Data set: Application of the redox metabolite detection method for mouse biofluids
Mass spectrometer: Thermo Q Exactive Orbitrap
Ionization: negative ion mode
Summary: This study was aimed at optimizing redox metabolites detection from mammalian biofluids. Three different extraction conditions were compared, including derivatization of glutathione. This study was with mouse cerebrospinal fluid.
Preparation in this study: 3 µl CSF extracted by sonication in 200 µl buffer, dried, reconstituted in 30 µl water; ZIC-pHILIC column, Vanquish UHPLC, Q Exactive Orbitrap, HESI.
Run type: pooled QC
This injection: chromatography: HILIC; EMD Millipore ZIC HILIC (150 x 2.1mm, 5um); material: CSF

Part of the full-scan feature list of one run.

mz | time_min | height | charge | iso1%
94.984 | 9.79 | 3.1e4 | - | -
136.034 | 9.79 | 2.8e4 | - | -
352.896 | 9.79 | 2.5e4 | - | -
397.965 | 9.79 | 2.3e4 | - | -
185.119 | 9.81 | 4.1e4 | - | -
157.051 | 9.81 | 2.4e4 | - | -
394.852 | 9.84 | 3.3e4 | - | -
127.999 | 9.84 | 3.0e4 | - | -
137.041 | 9.84 | 3.0e4 | - | -
105.056 | 9.84 | 2.6e4 | - | -
257.925 | 9.84 | 2.3e4 | - | -
115.004 | 9.86 | 1.6e5 | - | -
87.009 | 9.89 | 2.9e5 | - | -
95.980 | 9.89 | 1.3e5 | - | -
198.955 | 9.89 | 8.0e4 | - | -
76.970 | 9.91 | 2.6e5 | - | -
298.047 | 9.91 | 3.0e4 | - | -
158.976 | 9.91 | 2.3e4 | - | -
90.971 | 9.94 | 1.9e5 | - | -
381.982 | 9.94 | 4.9e4 | - | -
426.939 | 9.96 | 2.6e4 | - | -
111.009 | 9.96 | 2.4e5 | - | -
100.986 | 9.96 | 2.1e5 | - | -
106.996 | 9.96 | 2.3e4 | - | -
298.938 | 9.99 | 3.7e4 | - | -
89.025 | 10.02 | 2.6e5 | - | -
99.009 | 10.02 | 1.8e5 | - | -
578.961 | 10.02 | 1.0e5 | 1 | 22
183.987 | 10.02 | 8.8e4 | - | -
426.956 | 10.02 | 8.0e4 | - | -
275.998 | 10.02 | 5.9e4 | - | -
213.997 | 10.02 | 5.4e4 | - | -
105.990 | 10.02 | 4.0e4 | - | -
346.916 | 10.02 | 3.3e4 | - | -
128.940 | 10.02 | 3.1e4 | - | -
96.985 | 10.02 | 2.7e4 | - | -
218.031 | 10.02 | 2.5e4 | - | -
164.981 | 10.02 | 2.4e4 | - | -
133.014 | 10.02 | 2.4e4 | - | -
348.914 | 10.02 | 2.2e4 | - | -
252.995 | 10.06 | 8.2e4 | - | -
130.999 | 10.06 | 6.3e4 | - | -
286.970 | 10.06 | 3.3e4 | - | -
113.061 | 10.06 | 3.1e4 | - | -
284.974 | 10.06 | 2.3e4 | - | -
304.989 | 10.08 | 3.2e4 | - | -
111.009 | 10.10 | 3.1e5 | - | -
152.981 | 10.10 | 2.8e5 | - | -
101.025 | 10.10 | 2.2e5 | - | -
117.020 | 10.10 | 2.2e5 | - | -
85.030 | 10.10 | 1.6e5 | - | -
192.973 | 10.10 | 1.2e5 | - | -
96.978 | 10.10 | 8.6e4 | - | -
164.057 | 10.10 | 5.2e4 | - | -
368.009 | 10.10 | 2.7e4 | - | -
212.075 | 10.10 | 2.5e4 | - | -
213.150 | 10.10 | 2.3e4 | - | -
427.959 | 10.10 | 2.3e4 | - | -
130.023 | 10.13 | 8.4e4 | - | -
213.002 | 10.13 | 8.1e4 | - | -
423.040 | 10.13 | 5.6e4 | - | -
318.967 | 10.13 | 4.7e4 | - | -
294.994 | 10.13 | 3.5e4 | - | -
88.012 | 10.13 | 2.6e4 | - | -
149.034 | 10.13 | 2.5e4 | - | -
385.063 | 10.13 | 2.3e4 | - | -
405.030 | 10.15 | 7.4e4 | - | -
209.031 | 10.17 | 2.1e5 | - | -
343.029 | 10.17 | 6.0e4 | - | -
380.048 | 10.17 | 5.7e4 | - | -
383.048 | 10.17 | 3.9e4 | - | -
246.977 | 10.17 | 3.1e4 | - | -
361.040 | 10.17 | 2.9e4 | - | -
234.984 | 10.17 | 2.8e4 | - | -
388.973 | 10.17 | 2.6e4 | - | -
87.045 | 10.21 | 1.5e5 | - | -
93.035 | 10.21 | 1.2e5 | - | -
148.034 | 10.21 | 1.2e5 | - | -
110.025 | 10.21 | 9.7e4 | - | -
83.014 | 10.21 | 7.6e4 | - | -
185.082 | 10.21 | 4.3e4 | - | -
93.019 | 10.21 | 3.7e4 | - | -
281.028 | 10.21 | 3.3e4 | - | -
121.041 | 10.21 | 2.7e4 | - | -
184.977 | 10.21 | 2.4e4 | - | -
99.009 | 10.24 | 2.4e5 | - | -
367.053 | 10.24 | 1.5e5 | 1 | 13
257.982 | 10.24 | 6.1e4 | - | -
390.982 | 10.24 | 6.0e4 | - | -
442.963 | 10.24 | 3.4e4 | - | -
177.029 | 10.24 | 2.8e4 | - | -
396.972 | 10.24 | 2.6e4 | - | -
313.005 | 10.26 | 2.7e4 | - | -
84.009 | 10.28 | 8.8e4 | - | -
163.025 | 10.28 | 3.9e4 | - | -
242.221 | 10.28 | 2.3e4 | - | -
96.978 | 10.32 | 8.7e4 | - | -
223.077 | 10.32 | 2.4e4 | - | -
179.989 | 10.35 | 2.4e4 | - | -
95.981 | 10.39 | 1.4e5 | - | -
